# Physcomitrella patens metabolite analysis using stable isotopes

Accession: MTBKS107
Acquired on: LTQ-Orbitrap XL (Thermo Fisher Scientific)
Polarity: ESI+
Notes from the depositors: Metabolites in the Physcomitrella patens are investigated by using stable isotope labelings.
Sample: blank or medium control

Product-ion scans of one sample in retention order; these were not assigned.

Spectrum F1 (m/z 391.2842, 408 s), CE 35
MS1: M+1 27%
149.042=999 280.000=507 150.123=430 167.013=216 261.038=175
346.978=162 278.832=156 168.102=141 260.277=107 351.409=55

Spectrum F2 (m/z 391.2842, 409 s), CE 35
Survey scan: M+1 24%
149.018=999 278.931=437 167.006=261 260.003=51 373.144=44
150.148=35 259.123=35 345.663=33 279.968=28 350.031=24

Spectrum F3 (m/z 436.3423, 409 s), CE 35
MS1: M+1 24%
391.035=999 390.368=48 418.056=23

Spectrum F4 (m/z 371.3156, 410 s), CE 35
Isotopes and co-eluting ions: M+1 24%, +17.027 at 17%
259.008=999 147.014=666 129.070=597 355.110=572 353.051=102
241.292=90 325.047=76 326.156=72 330.042=60 111.131=41

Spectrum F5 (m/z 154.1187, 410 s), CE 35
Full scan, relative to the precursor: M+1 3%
136.054=999 113.120=469 71.054=241 96.108=159 95.087=120
90.920=98 126.005=98 108.105=96 93.116=48 123.871=41

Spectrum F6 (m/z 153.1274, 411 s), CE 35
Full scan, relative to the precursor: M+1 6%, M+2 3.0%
135.165=999 109.049=584 95.049=373 107.134=122 125.092=116
93.076=107 97.126=87 112.081=68 126.033=43 143.898=20

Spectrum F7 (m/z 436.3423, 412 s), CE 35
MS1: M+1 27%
391.175=999 390.389=205 418.057=26 279.121=20

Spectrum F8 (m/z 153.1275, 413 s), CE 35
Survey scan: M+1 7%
135.066=999 109.120=576 95.065=356 112.076=153 125.108=141
111.112=119 93.130=109 97.080=65 126.080=40 124.072=38

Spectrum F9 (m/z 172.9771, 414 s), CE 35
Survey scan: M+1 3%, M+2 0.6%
126.966=999 142.949=793 142.078=195 89.085=156 132.025=149
155.075=96 126.126=82 129.038=73 128.020=67 143.970=50

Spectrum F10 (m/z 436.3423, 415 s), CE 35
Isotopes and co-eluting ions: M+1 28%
391.135=999

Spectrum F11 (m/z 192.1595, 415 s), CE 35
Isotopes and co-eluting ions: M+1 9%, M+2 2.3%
176.923=999 174.127=781 150.974=267 145.900=146 159.964=102
148.034=36 150.058=25 169.030=24

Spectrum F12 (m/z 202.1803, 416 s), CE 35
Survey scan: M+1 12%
161.047=999 102.106=637 184.084=91 146.164=69 160.119=56
156.107=31 184.907=29 178.883=26 142.063=24 84.004=23

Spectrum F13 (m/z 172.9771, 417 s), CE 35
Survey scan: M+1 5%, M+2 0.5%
126.987=999 142.991=948 89.071=179 141.979=144 131.992=128
126.155=85 128.978=82 155.045=63 127.935=60 143.968=47

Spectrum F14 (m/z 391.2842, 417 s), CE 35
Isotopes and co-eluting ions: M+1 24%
149.102=999 279.121=389 167.041=178 260.125=91 260.728=83
327.832=31 345.053=31

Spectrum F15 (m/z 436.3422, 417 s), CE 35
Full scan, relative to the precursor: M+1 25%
390.936=999 417.856=23

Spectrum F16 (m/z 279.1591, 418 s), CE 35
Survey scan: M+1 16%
205.039=999 148.984=378 167.004=245 201.069=235 260.989=175
237.998=154 234.982=139 221.229=86 251.160=85 193.142=69

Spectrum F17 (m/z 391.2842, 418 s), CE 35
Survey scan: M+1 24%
148.982=999 280.012=603 150.019=531 166.961=375 347.044=245
278.942=194 168.071=182 260.083=160 346.129=123 260.899=96

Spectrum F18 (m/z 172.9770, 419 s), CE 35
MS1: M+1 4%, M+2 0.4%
127.019=999 142.983=863 89.009=171 132.001=124 142.071=123
128.930=75 155.018=61 126.028=59 128.015=59 143.980=47

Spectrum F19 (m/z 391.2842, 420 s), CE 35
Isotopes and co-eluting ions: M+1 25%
149.020=999 279.010=352 166.961=199 349.721=27 345.066=26
259.087=26 259.767=21

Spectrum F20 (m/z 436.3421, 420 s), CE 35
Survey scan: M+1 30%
391.087=999 390.278=60

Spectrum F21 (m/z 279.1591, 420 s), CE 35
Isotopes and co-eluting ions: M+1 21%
204.970=999 149.135=262 201.137=202 167.072=126 261.060=102
238.031=97 235.174=82 221.272=63 193.083=60 263.220=58

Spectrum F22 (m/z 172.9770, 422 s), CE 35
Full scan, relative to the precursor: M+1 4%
126.965=999 142.955=862 142.022=220 132.020=137 89.028=133
126.022=81 155.043=79 128.990=76 143.943=65 128.012=64

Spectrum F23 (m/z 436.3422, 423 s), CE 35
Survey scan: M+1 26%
390.990=999

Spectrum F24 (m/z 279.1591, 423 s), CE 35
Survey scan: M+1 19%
204.952=999 149.076=295 238.018=264 261.133=194 201.138=185
167.030=151 262.916=79 237.126=45 235.144=45 243.239=38

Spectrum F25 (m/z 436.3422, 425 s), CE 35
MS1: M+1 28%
390.909=999

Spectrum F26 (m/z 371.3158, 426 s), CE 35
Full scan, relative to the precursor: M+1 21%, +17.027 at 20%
258.969=999 147.068=934 129.042=724 355.094=652 240.862=565
329.912=127 111.094=117 325.171=86 352.912=76 335.179=74

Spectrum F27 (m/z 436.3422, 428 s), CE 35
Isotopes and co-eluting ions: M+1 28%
390.997=999 390.302=114

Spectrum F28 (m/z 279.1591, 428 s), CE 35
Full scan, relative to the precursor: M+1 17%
204.900=999 149.055=368 238.013=218 201.113=200 167.049=160
204.194=119 260.870=95 235.002=90 221.194=46 237.239=41

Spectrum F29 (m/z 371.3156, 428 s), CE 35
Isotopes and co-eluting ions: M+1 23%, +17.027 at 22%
259.011=999 355.068=713 147.059=569 129.052=391 111.076=116
353.069=41 356.219=34 329.911=33 326.212=30 312.229=27

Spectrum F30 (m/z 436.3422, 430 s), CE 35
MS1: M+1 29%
390.976=999 390.262=61
